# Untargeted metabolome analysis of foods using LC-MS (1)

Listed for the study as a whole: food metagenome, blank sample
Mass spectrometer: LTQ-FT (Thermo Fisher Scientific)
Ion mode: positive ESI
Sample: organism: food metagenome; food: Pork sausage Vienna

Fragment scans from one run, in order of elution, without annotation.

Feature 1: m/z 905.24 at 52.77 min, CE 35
# Strong (above 20% of base peak)
611.1582 618.8958 655.2392 684.4213 712.7924 719.8210 741.0770 765.0501 769.7684 776.6564 796.9658 805.8525 821.0405 833.6462 836.5688 837.4951 839.7317 855.4556 878.0495 882.8267 890.4772 891.1447 892.6292
# Weak (below 20%)
445.3429 484.3878 519.7009 671.1801 717.3502 723.5404 775.4509 789.7308 813.7853 826.6893 838.4943 861.3831 872.7724

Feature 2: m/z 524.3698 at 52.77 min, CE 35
# Strong (above 20% of base peak)
506.4183 507.4514
# Weak (below 20%)
184.0786

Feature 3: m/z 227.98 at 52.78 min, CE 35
# Strong (above 20% of base peak)
186.9191
# Weak (below 20%)
209.9918

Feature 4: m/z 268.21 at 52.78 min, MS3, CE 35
# Strong (above 20% of base peak)
212.1580

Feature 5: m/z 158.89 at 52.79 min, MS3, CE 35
# Strong (above 20% of base peak)
96.8239
# Weak (below 20%)
114.8955

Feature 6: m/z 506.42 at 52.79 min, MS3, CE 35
# Strong (above 20% of base peak)
447.3374 448.3886
# Weak (below 20%)
162.8901 489.1459

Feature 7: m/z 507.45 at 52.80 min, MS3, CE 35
# Strong (above 20% of base peak)
448.3814
# Weak (below 20%)
447.4262 488.9898 490.5331

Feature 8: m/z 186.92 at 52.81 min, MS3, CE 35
# Strong (above 20% of base peak)
114.9478 124.8707 141.8784 142.8378 145.8859
# Weak (below 20%)
96.7862

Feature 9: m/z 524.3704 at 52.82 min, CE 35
# Strong (above 20% of base peak)
506.4763 507.4283
# Weak (below 20%)
184.0346 495.1719 509.3618 513.3965

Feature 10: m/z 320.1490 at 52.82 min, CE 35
# Strong (above 20% of base peak)
302.1685
# Weak (below 20%)
170.1229

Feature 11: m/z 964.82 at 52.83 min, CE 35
# Strong (above 20% of base peak)
625.3248 669.4706 821.6985 828.7990 832.1746 915.1724 920.8244 922.1555 926.8339 929.4461 949.8945
# Weak (below 20%)
835.5822 906.2138 909.9589 947.0590

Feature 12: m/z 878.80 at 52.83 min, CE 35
# Strong (above 20% of base peak)
516.9905 615.3802 623.2011 632.9405 657.1483 716.9697 718.1876 746.7429 767.3583 780.1237 804.1350 844.4422 846.0271 857.9318 870.8033
# Weak (below 20%)
533.3105 689.0356 746.0856 747.4774 756.8674 764.5890 860.1006 861.6727 864.8932
